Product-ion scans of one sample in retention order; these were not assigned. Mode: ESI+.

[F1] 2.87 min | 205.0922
56.9644 ... 11 | 91.0214 ... 7 | 95.0242 ... 5 | 98.9748 ... 6 | 100.9904 ... 84 | 113.0348 ... 12 | 117.0380 ... 9 | 119.0007 ... 38 | 124.9904 ... 7 | 126.0430 ... 32 | 137.0119 ... 7 | 139.0506 ... 45 | 143.0001 ... 10 | 145.0166 ... 100 | 146.0199 ... 7 | 148.0558 ... 18 | 161.0646 ... 52 | 163.0266 ... 90 | 181.0375 ... 31 | 183.0765 ... 28 | 189.0427 ... 58 | 205.0894 ... 15

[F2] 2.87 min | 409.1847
233.0701 ... 3 | 251.0783 ... 2 | 349.1836 ... 66 | 350.1882 ... 10 | 351.1910 ... 2 | 407.1879 ... 100 | 409.1868 ... 13

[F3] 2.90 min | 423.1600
305.1566 ... 13 | 363.1620 ... 82 | 364.1651 ... 11 | 365.1624 ... 3 | 421.1672 ... 100 | 423.1642 ... 6

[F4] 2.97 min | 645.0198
95.0572 ... 4 | 173.1272 ... 4 | 200.1320 ... 4 | 212.0674 ... 5 | 215.1333 ... 4 | 253.1087 ... 4 | 274.1845 ... 4 | 344.1800 ... 7 | 440.4402 ... 5 | 481.2630 ... 5 | 482.2886 ... 4 | 505.1335 ... 4 | 548.2630 ... 4 | 567.1876 ... 4 | 576.2279 ... 6 | 630.2540 ... 4 | 643.3162 ... 100

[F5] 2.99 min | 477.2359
70.0656 ... 7 | 89.0567 ... 5 | 152.0307 ... 3 | 155.1159 ... 4 | 159.1112 ... 6 | 173.0933 ... 4 | 180.1024 ... 5 | 183.1181 ... 3 | 193.0652 ... 6 | 195.0602 ... 3 | 243.1352 ... 3 | 254.1208 ... 3 | 282.0816 ... 4 | 322.0863 ... 5 | 348.1093 ... 3 | 381.7029 ... 3 | 411.5055 ... 3 | 439.2091 ... 15 | 477.2326 ... 100

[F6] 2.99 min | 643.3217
98.0580 ... 2 | 129.1015 ... 2 | 147.1099 ... 2 | 187.1068 ... 2 | 216.0948 ... 2 | 227.1046 ... 13 | 229.1357 ... 2 | 231.1655 ... 2 | 242.1494 ... 2 | 247.2446 ... 2 | 265.1230 ... 2 | 314.1396 ... 2 | 399.0999 ... 2 | 437.2342 ... 3 | 481.2632 ... 5 | 497.2262 ... 2 | 503.2698 ... 2 | 602.0236 ... 5 | 622.0245 ... 2 | 633.7651 ... 2 | 640.3005 ... 2 | 643.3141 ... 100

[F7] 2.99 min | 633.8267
120.0818 ... 9 | 148.0654 ... 7 | 171.1129 ... 5 | 177.1142 ... 11 | 187.1069 ... 100 | 215.1376 ... 7 | 219.1151 ... 9 | 245.1154 ... 6 | 288.1586 ... 9 | 300.1540 ... 25 | 334.1346 ... 10 | 427.1685 ... 7 | 437.2366 ... 8 | 459.2685 ... 10 | 463.1812 ... 8 | 516.3420 ... 5 | 543.1672 ... 5 | 569.1518 ... 6 | 619.1738 ... 6 | 622.0286 ... 5 | 630.2947 ... 6 | 631.3589 ... 5

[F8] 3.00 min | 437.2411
205.0903 ... 1 | 227.1036 ... 2 | 437.2367 ... 100

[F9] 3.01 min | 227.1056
100.9900 ... 62 | 113.0349 ... 8 | 117.0390 ... 9 | 119.0010 ... 29 | 126.0433 ... 32 | 135.0489 ... 7 | 137.0127 ... 8 | 139.0511 ... 48 | 143.0009 ... 9 | 145.0165 ... 95 | 148.0558 ... 21 | 152.0591 ... 7 | 161.0639 ... 93 | 163.0272 ... 89 | 174.0713 ... 8 | 181.0376 ... 39 | 183.0774 ... 58 | 189.0425 ... 82 | 205.0904 ... 57 | 207.0535 ... 100 | 225.0645 ... 13 | 227.1037 ... 37

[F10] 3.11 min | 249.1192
100.9906 ... 28 | 119.0007 ... 13 | 126.0435 ... 14 | 139.0506 ... 33 | 145.0162 ... 58 | 148.0554 ... 13 | 152.0586 ... 7 | 161.0638 ... 68 | 163.0273 ... 56 | 174.0719 ... 17 | 181.0378 ... 25 | 183.0769 ... 43 | 189.0433 ... 73 | 196.0850 ... 11 | 205.0901 ... 55 | 207.0533 ... 76 | 208.0568 ... 6 | 225.0643 ... 12 | 227.1033 ... 75 | 233.0691 ... 96 | 234.0730 ... 8 | 249.1165 ... 100

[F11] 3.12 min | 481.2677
227.1036 ... 1 | 249.1165 ... 4 | 481.2630 ... 100

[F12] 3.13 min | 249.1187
100.9905 ... 28 | 119.0007 ... 14 | 126.0431 ... 15 | 139.0508 ... 29 | 145.0168 ... 56 | 148.0556 ... 10 | 152.0592 ... 10 | 161.0641 ... 77 | 163.0276 ... 59 | 174.0724 ... 16 | 181.0384 ... 21 | 183.0774 ... 50 | 189.0428 ... 75 | 196.0850 ... 16 | 205.0909 ... 57 | 207.0535 ... 78 | 208.0561 ... 6 | 225.0644 ... 12 | 227.1036 ... 81 | 233.0694 ... 100 | 234.0723 ... 7 | 249.1166 ... 97

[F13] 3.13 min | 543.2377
189.0440 ... 3 | 207.0556 ... 3 | 233.0694 ... 10 | 251.0799 ... 10 | 259.0858 ... 3 | 277.0954 ... 21 | 295.1040 ... 2 | 303.1119 ... 8 | 321.1220 ... 6 | 347.1363 ... 4 | 365.1462 ... 4 | 409.1737 ... 6 | 453.2004 ... 14 | 454.2029 ... 4 | 497.2267 ... 100 | 498.2294 ... 23 | 499.2314 ... 4

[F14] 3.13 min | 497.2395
84.0807 ... 1 | 207.0514 ... 1 | 233.0700 ... 5 | 249.1128 ... 2 | 277.0937 ... 4 | 321.1203 ... 2 | 409.1773 ... 1 | 427.2606 ... 2 | 437.2346 ... 12 | 438.2419 ... 3 | 453.2001 ... 3 | 495.2418 ... 68 | 497.2360 ... 100

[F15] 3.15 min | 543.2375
86.0964 ... 3 | 189.0451 ... 3 | 207.0533 ... 7 | 233.0698 ... 9 | 251.0813 ... 7 | 259.0834 ... 2 | 277.0959 ... 26 | 278.0968 ... 5 | 295.1060 ... 2 | 303.1098 ... 9 | 321.1205 ... 9 | 347.1390 ... 4 | 409.1714 ... 4 | 453.2011 ... 14 | 454.2030 ... 3 | 481.2568 ... 5 | 482.2610 ... 4 | 497.2280 ... 100 | 498.2271 ... 28 | 499.2340 ... 3 | 523.2662 ... 2 | 541.2836 ... 6

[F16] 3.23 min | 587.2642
233.0691 ... 6 | 251.0808 ... 5 | 277.0959 ... 13 | 303.1111 ... 4 | 321.1225 ... 7 | 347.1360 ... 4 | 365.1463 ... 4 | 391.1616 ... 3 | 409.1761 ... 2 | 453.1994 ... 3 | 497.2267 ... 9 | 498.2294 ... 2 | 541.2525 ... 100 | 542.2555 ... 26 | 543.2581 ... 6

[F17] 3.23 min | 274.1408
100.9902 ... 25 | 111.0405 ... 27 | 120.0468 ... 29 | 129.0528 ... 30 | 145.0164 ... 57 | 161.0642 ... 39 | 163.0275 ... 60 | 181.0391 ... 25 | 183.0756 ... 34 | 189.0433 ... 71 | 190.0470 ... 29 | 193.0642 ... 23 | 207.0531 ... 64 | 228.1039 ... 22 | 233.0685 ... 100 | 234.0733 ... 37 | 237.0626 ... 24 | 250.1207 ... 30 | 251.0787 ... 73 | 252.0838 ... 31 | 255.0749 ... 22 | 272.1329 ... 52

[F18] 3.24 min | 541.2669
481.2623 ... 12 | 482.2680 ... 3 | 539.2675 ... 100 | 541.2640 ... 20

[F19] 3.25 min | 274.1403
120.0473 ... 30 | 129.0509 ... 21 | 139.0511 ... 34 | 145.0161 ... 74 | 146.0225 ... 19 | 161.0651 ... 65 | 162.0654 ... 25 | 163.0285 ... 86 | 183.0780 ... 22 | 189.0416 ... 78 | 190.0461 ... 19 | 195.0587 ... 19 | 207.0526 ... 69 | 208.0572 ... 33 | 228.1039 ... 20 | 233.0704 ... 100 | 234.0737 ... 20 | 237.0639 ... 19 | 250.1211 ... 48 | 251.0820 ... 60 | 252.0840 ... 39 | 272.1339 ... 45

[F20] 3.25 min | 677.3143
86.0931 ... 7 | 110.0702 ... 5 | 120.0851 ... 5 | 155.0776 ... 6 | 181.0327 ... 7 | 203.0611 ... 7 | 228.1339 ... 6 | 230.1202 ... 14 | 293.1192 ... 6 | 321.1196 ... 13 | 376.1591 ... 7 | 411.1581 ... 5 | 427.0860 ... 5 | 497.2190 ... 6 | 525.2921 ... 9 | 541.2524 ... 100 | 542.2588 ... 23 | 543.2667 ... 18 | 674.2548 ... 13 | 675.3462 ... 7

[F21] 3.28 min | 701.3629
116.0703 ... 2 | 177.1134 ... 2 | 213.1223 ... 2 | 259.1149 ... 2 | 342.1387 ... 2 | 344.1408 ... 2 | 368.1217 ... 2 | 441.1608 ... 2 | 455.1938 ... 3 | 504.2296 ... 2 | 520.7532 ... 2 | 525.2869 ... 2 | 624.3027 ... 1 | 644.0062 ... 4 | 681.4327 ... 2 | 699.2184 ... 2 | 699.3391 ... 2 | 701.3566 ... 100

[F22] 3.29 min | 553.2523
86.0956 ... 1 | 120.0786 ... 1 | 181.1057 ... 1 | 301.1249 ... 1 | 345.1515 ... 1 | 437.2328 ... 1 | 438.2390 ... 1 | 451.2209 ... 1 | 495.2416 ... 19 | 496.2424 ... 6 | 497.2604 ... 1 | 536.1448 ... 1 | 553.2457 ... 100

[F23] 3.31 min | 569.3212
293.1423 ... 2 | 569.3160 ... 100

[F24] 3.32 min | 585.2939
244.0934 ... 1 | 277.0946 ... 1 | 293.1415 ... 2 | 541.2463 ... 1 | 583.2986 ... 4 | 585.2883 ... 100

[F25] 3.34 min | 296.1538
89.0591 ... 18 | 100.9903 ... 22 | 111.0415 ... 25 | 120.0452 ... 19 | 145.0157 ... 30 | 161.0644 ... 34 | 163.0270 ... 31 | 181.0385 ... 20 | 183.0772 ... 26 | 189.0420 ... 44 | 196.0848 ... 18 | 207.0535 ... 67 | 233.0688 ... 84 | 234.0738 ... 54 | 251.0800 ... 87 | 252.0835 ... 27 | 271.1307 ... 33 | 272.1320 ... 38 | 277.0953 ... 63 | 278.0978 ... 43 | 293.1428 ... 33 | 294.1474 ... 100

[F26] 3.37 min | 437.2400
86.0973 ... 6 | 91.0519 ... 4 | 120.0774 ... 4 | 121.0868 ... 5 | 128.0671 ... 3 | 130.0852 ... 3 | 167.0783 ... 4 | 180.1026 ... 3 | 184.0324 ... 3 | 206.0762 ... 4 | 224.0999 ... 6 | 231.1443 ... 3 | 251.1467 ... 3 | 252.1454 ... 3 | 268.0538 ... 3 | 282.1127 ... 3 | 295.1303 ... 3 | 326.0896 ... 4 | 435.2222 ... 26 | 437.2366 ... 100

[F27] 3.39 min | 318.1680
89.0587 ... 5 | 161.0639 ... 6 | 163.0272 ... 7 | 183.0767 ... 6 | 189.0410 ... 8 | 207.0542 ... 10 | 218.0983 ... 6 | 233.0698 ... 12 | 234.0717 ... 9 | 251.0807 ... 16 | 252.0835 ... 6 | 255.0729 ... 5 | 277.0954 ... 16 | 278.1000 ... 6 | 283.0713 ... 13 | 293.1453 ... 7 | 294.1458 ... 11 | 301.0815 ... 15 | 315.1544 ... 7 | 315.6573 ... 100 | 316.1586 ... 32 | 318.1644 ... 25

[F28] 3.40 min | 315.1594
89.0588 ... 2 | 145.0168 ... 3 | 161.0640 ... 7 | 163.0271 ... 3 | 174.0713 ... 5 | 183.0769 ... 5 | 189.0426 ... 9 | 196.0851 ... 9 | 205.0907 ... 5 | 207.0534 ... 8 | 218.0982 ... 8 | 227.1036 ... 4 | 233.0695 ... 18 | 240.1121 ... 6 | 249.1164 ... 5 | 251.0792 ... 12 | 259.0852 ... 2 | 262.1251 ... 3 | 271.1297 ... 10 | 277.0954 ... 18 | 293.1430 ... 30 | 315.1555 ... 100

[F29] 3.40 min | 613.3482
315.1558 ... 1 | 613.3429 ... 100

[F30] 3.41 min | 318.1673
111.0414 ... 7 | 120.0464 ... 8 | 145.0157 ... 7 | 161.0632 ... 9 | 189.0432 ... 11 | 196.0850 ... 7 | 207.0540 ... 13 | 218.0968 ... 7 | 233.0685 ... 17 | 251.0804 ... 17 | 252.0822 ... 11 | 277.0946 ... 20 | 278.0972 ... 9 | 283.0705 ... 11 | 293.1432 ... 7 | 294.1447 ... 8 | 301.0806 ... 14 | 315.1549 ... 9 | 315.6572 ... 100 | 316.1581 ... 39 | 316.6579 ... 7 | 318.1636 ... 36

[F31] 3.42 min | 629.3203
315.1583 ... 4 | 315.6565 ... 3 | 569.3126 ... 3 | 627.3206 ... 83 | 629.3153 ... 100

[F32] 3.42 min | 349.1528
100.9898 ... 10 | 145.0173 ... 27 | 163.0288 ... 10 | 181.0391 ... 14 | 189.0448 ... 36 | 207.0531 ... 66 | 208.0581 ... 9 | 231.0547 ... 11 | 233.0683 ... 86 | 251.0800 ... 87 | 252.0848 ... 13 | 259.0857 ... 19 | 277.0967 ... 100 | 278.1059 ... 10 | 295.1066 ... 13 | 303.1118 ... 18 | 318.1614 ... 10 | 321.1251 ... 37 | 322.1231 ... 19 | 326.1471 ... 44 | 331.1766 ... 13 | 347.1359 ... 23

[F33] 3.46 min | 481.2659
86.0958 ... 2 | 136.0742 ... 2 | 180.1005 ... 4 | 419.2274 ... 2 | 479.2457 ... 100 | 481.2607 ... 67

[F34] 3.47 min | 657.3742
657.3682 ... 100 | 657.7086 ... 2 | 657.8007 ... 2

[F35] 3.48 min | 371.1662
100.9908 ... 13 | 145.0164 ... 17 | 163.0256 ... 17 | 189.0423 ... 42 | 207.0542 ... 67 | 233.0700 ... 89 | 251.0801 ... 66 | 259.0837 ... 11 | 277.0959 ... 84 | 278.0992 ... 12 | 303.1119 ... 19 | 321.1200 ... 37 | 326.1488 ... 43 | 331.1736 ... 13 | 337.1716 ... 37 | 337.6705 ... 11 | 340.1780 ... 44 | 347.1353 ... 12 | 348.1599 ... 100 | 348.6613 ... 29 | 349.1822 ... 12 | 365.1514 ... 13

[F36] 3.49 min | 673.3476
159.0965 ... 1 | 173.0935 ... 1 | 180.1003 ... 1 | 215.1353 ... 1 | 337.1651 ... 1 | 354.1513 ... 1 | 630.3203 ... 1 | 657.3732 ... 1 | 671.3471 ... 2 | 673.3421 ... 100

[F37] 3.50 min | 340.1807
89.0589 ... 6 | 111.0398 ... 2 | 133.0842 ... 4 | 161.0645 ... 2 | 164.0688 ... 2 | 165.0725 ... 2 | 174.0724 ... 1 | 177.1124 ... 3 | 189.0415 ... 1 | 207.0536 ... 2 | 233.0689 ... 3 | 234.0717 ... 1 | 251.0802 ... 3 | 277.0952 ... 3 | 315.6579 ... 5 | 316.1569 ... 2 | 321.1219 ... 2 | 337.1679 ... 2 | 337.6707 ... 29 | 338.1723 ... 7 | 338.6739 ... 1 | 340.1775 ... 100

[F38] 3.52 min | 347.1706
58.0437 ... 9 | 89.0604 ... 12 | 103.0381 ... 10 | 123.0435 ... 17 | 166.0851 ... 10 | 168.0810 ... 14 | 182.0606 ... 12 | 189.0403 ... 15 | 204.0670 ... 19 | 225.0664 ... 9 | 258.1147 ... 9 | 315.1321 ... 10 | 327.1284 ... 14 | 345.1787 ... 23 | 347.1681 ... 100

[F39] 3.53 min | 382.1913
69.0308 ... 2 | 99.0459 ... 2 | 115.9580 ... 2 | 120.0834 ... 3 | 124.0740 ... 7 | 130.0652 ... 2 | 133.0874 ... 2 | 180.1008 ... 5 | 193.0481 ... 2 | 214.0616 ... 2 | 260.1226 ... 2 | 301.0950 ... 2 | 303.1659 ... 2 | 305.1531 ... 3 | 347.1634 ... 2 | 362.1610 ... 2 | 367.1414 ... 2 | 375.1948 ... 3 | 379.1832 ... 2 | 379.6826 ... 8 | 380.1791 ... 6 | 382.1884 ... 100

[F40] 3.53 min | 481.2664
70.0660 ... 4 | 120.0824 ... 2 | 124.0722 ... 3 | 130.0855 ... 2 | 157.0791 ... 2 | 159.0892 ... 3 | 162.0553 ... 2 | 180.1007 ... 7 | 181.1093 ... 2 | 205.0939 ... 4 | 229.0965 ... 2 | 259.1390 ... 2 | 287.0799 ... 2 | 303.1664 ... 5 | 341.1152 ... 2 | 344.0617 ... 2 | 379.6954 ... 2 | 408.7424 ... 2 | 479.1999 ... 3 | 479.2400 ... 5 | 479.7525 ... 4 | 481.2605 ... 100

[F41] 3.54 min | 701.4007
701.3942 ... 100 | 701.7470 ... 1 | 701.8416 ... 1

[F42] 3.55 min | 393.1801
145.0174 ... 8 | 180.1009 ... 14 | 189.0413 ... 12 | 207.0528 ... 16 | 233.0702 ... 44 | 234.0728 ... 7 | 251.0798 ... 35 | 259.0819 ... 8 | 277.0952 ... 47 | 278.0979 ... 7 | 303.1118 ... 13 | 321.1220 ... 14 | 326.1458 ... 15 | 348.1603 ... 36 | 348.6609 ... 14 | 359.1819 ... 26 | 359.6824 ... 7 | 362.1907 ... 41 | 365.1442 ... 7 | 370.1732 ... 100 | 370.6744 ... 27 | 371.1793 ... 9

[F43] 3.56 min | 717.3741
120.0820 ... 1 | 136.0764 ... 1 | 187.1045 ... 1 | 201.1244 ... 1 | 229.1653 ... 1 | 304.1863 ... 1 | 337.0994 ... 1 | 341.1456 ... 1 | 553.6541 ... 1 | 701.3903 ... 1 | 715.3741 ... 1 | 717.3671 ... 100

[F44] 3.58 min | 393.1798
145.0180 ... 11 | 180.1022 ... 8 | 181.0370 ... 7 | 189.0406 ... 12 | 207.0514 ... 24 | 233.0701 ... 36 | 251.0794 ... 44 | 259.0865 ... 10 | 271.1197 ... 10 | 272.1272 ... 9 | 277.0936 ... 52 | 326.1471 ... 20 | 348.1587 ... 43 | 348.6610 ... 14 | 359.1784 ... 10 | 359.6831 ... 13 | 362.1905 ... 38 | 362.6892 ... 8 | 370.1721 ... 100 | 370.6747 ... 23 | 371.1741 ... 8 | 391.1899 ... 11

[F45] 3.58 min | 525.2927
124.0742 ... 2 | 180.1007 ... 12 | 181.1035 ... 2 | 303.1669 ... 2 | 463.2491 ... 2 | 523.2719 ... 88 | 523.7656 ... 3 | 525.2870 ... 100

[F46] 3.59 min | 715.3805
89.0578 ... 1 | 133.0878 ... 1 | 180.1017 ... 1 | 215.1402 ... 1 | 303.1663 ... 1 | 333.1596 ... 1 | 357.1881 ... 1 | 373.1781 ... 1 | 411.1792 ... 1 | 575.1927 ... 1 | 657.3669 ... 1 | 658.3650 ... 1 | 713.3041 ... 1 | 715.3715 ... 100

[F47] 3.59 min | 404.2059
69.0316 ... 2 | 84.0802 ... 2 | 111.0430 ... 2 | 124.0743 ... 3 | 171.0853 ... 1 | 180.1026 ... 1 | 254.0425 ... 2 | 257.1494 ... 1 | 260.0719 ... 1 | 276.1509 ... 1 | 277.0944 ... 1 | 309.0472 ... 2 | 327.0660 ... 1 | 348.1676 ... 2 | 349.1843 ... 2 | 391.1926 ... 3 | 401.1929 ... 3 | 401.6937 ... 4 | 404.2009 ... 100

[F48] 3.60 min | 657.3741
120.0784 ... 1 | 129.1012 ... 1 | 133.0826 ... 1 | 157.0628 ... 1 | 159.0829 ... 1 | 166.0887 ... 1 | 170.0561 ... 1 | 175.0724 ... 2 | 180.1016 ... 2 | 181.1014 ... 1 | 215.1427 ... 1 | 228.0986 ... 3 | 229.1557 ... 5 | 252.1303 ... 1 | 268.1306 ... 1 | 288.1189 ... 2 | 326.1662 ... 1 | 327.1719 ... 1 | 329.1896 ... 1 | 610.3469 ... 1 | 655.3529 ... 3 | 657.3666 ... 100

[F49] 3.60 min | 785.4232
89.0622 ... 1 | 133.0856 ... 2 | 155.0649 ... 1 | 156.0777 ... 1 | 180.1055 ... 2 | 227.0665 ... 1 | 229.1536 ... 1 | 231.1156 ... 1 | 303.1668 ... 3 | 381.1542 ... 1 | 480.1586 ... 1 | 484.2094 ... 1 | 539.6879 ... 1 | 642.5170 ... 1 | 770.5848 ... 1 | 781.3794 ... 1 | 785.4148 ... 100

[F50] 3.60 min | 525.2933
70.0619 ... 1 | 84.0788 ... 2 | 95.0487 ... 1 | 120.0790 ... 1 | 124.0722 ... 1 | 131.0818 ... 2 | 136.0724 ... 2 | 166.0911 ... 1 | 171.1089 ... 2 | 180.1002 ... 7 | 181.1038 ... 2 | 192.0774 ... 1 | 229.1527 ... 3 | 239.0882 ... 1 | 239.1467 ... 2 | 303.1730 ... 2 | 349.1200 ... 1 | 381.1191 ... 2 | 444.1122 ... 1 | 523.2709 ... 19 | 523.7735 ... 4 | 525.2880 ... 100

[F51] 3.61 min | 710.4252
70.0647 ... 31 | 87.0427 ... 61 | 89.0582 ... 48 | 103.0377 ... 62 | 120.0797 ... 65 | 131.0704 ... 32 | 133.0837 ... 79 | 136.0758 ... 33 | 137.0564 ... 46 | 147.0620 ... 53 | 180.0989 ... 36 | 226.1135 ... 37 | 236.1178 ... 50 | 301.1487 ... 35 | 303.1671 ... 100 | 304.1672 ... 32 | 307.1349 ... 33 | 515.1383 ... 32 | 554.2340 ... 31 | 569.3871 ... 45 | 580.3350 ... 32 | 680.2814 ... 36

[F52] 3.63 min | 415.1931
145.0168 ... 6 | 189.0421 ... 17 | 207.0543 ... 20 | 233.0684 ... 26 | 234.0734 ... 5 | 251.0799 ... 28 | 259.0836 ... 6 | 277.0947 ... 26 | 303.1100 ... 7 | 321.1216 ... 7 | 326.1475 ... 6 | 348.1588 ... 18 | 370.1697 ... 44 | 370.6771 ... 10 | 381.1959 ... 33 | 381.6976 ... 13 | 382.2000 ... 4 | 384.2030 ... 70 | 384.7045 ... 21 | 392.1868 ... 100 | 392.6890 ... 41 | 393.1909 ... 16

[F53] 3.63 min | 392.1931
89.0585 ... 73 | 102.0666 ... 36 | 120.0454 ... 82 | 147.0374 ... 68 | 160.0441 ... 35 | 175.0538 ... 38 | 180.1012 ... 66 | 181.1057 ... 36 | 228.0605 ... 34 | 237.0352 ... 46 | 251.0949 ... 36 | 258.1116 ... 51 | 263.1365 ... 37 | 277.0966 ... 47 | 304.1134 ... 34 | 313.9721 ... 39 | 315.1174 ... 47 | 333.7056 ... 40 | 370.1704 ... 100 | 392.1940 ... 86

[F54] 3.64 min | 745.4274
133.0852 ... 1 | 745.4200 ... 100

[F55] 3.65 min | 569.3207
567.2986 ... 100 | 569.3127 ... 42

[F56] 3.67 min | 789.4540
89.0597 ... 1 | 133.0852 ... 2 | 177.1108 ... 1 | 785.4881 ... 1 | 789.4459 ... 100

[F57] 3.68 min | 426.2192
120.0781 ... 12 | 129.1003 ... 6 | 156.0739 ... 5 | 166.0891 ... 5 | 177.1073 ... 6 | 180.0983 ... 6 | 195.0582 ... 7 | 235.1111 ... 5 | 280.1201 ... 5 | 300.1465 ... 5 | 303.1368 ... 7 | 305.1278 ... 5 | 325.3017 ... 5 | 342.1358 ... 8 | 345.0952 ... 5 | 353.1889 ... 4 | 365.1059 ... 5 | 409.1614 ... 5 | 423.7052 ... 7 | 424.2738 ... 7 | 426.2139 ... 100

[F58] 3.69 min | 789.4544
89.0595 ... 1 | 133.0861 ... 1 | 177.1099 ... 1 | 789.4455 ... 100

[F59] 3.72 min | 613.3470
180.1010 ... 3 | 303.1706 ... 2 | 611.3260 ... 100 | 613.3384 ... 32

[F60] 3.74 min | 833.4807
89.0585 ... 1 | 133.0853 ... 2 | 134.0878 ... 1 | 177.1079 ... 1 | 812.5067 ... 1 | 833.4720 ... 100

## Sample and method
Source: Homo sapiens
Instrument: maXis
Preparation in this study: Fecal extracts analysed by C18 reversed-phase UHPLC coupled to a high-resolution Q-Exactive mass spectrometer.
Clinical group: ulcerative colitis
Material: feces
Project: IBD Severity Part 2 Human Samples
MassIVE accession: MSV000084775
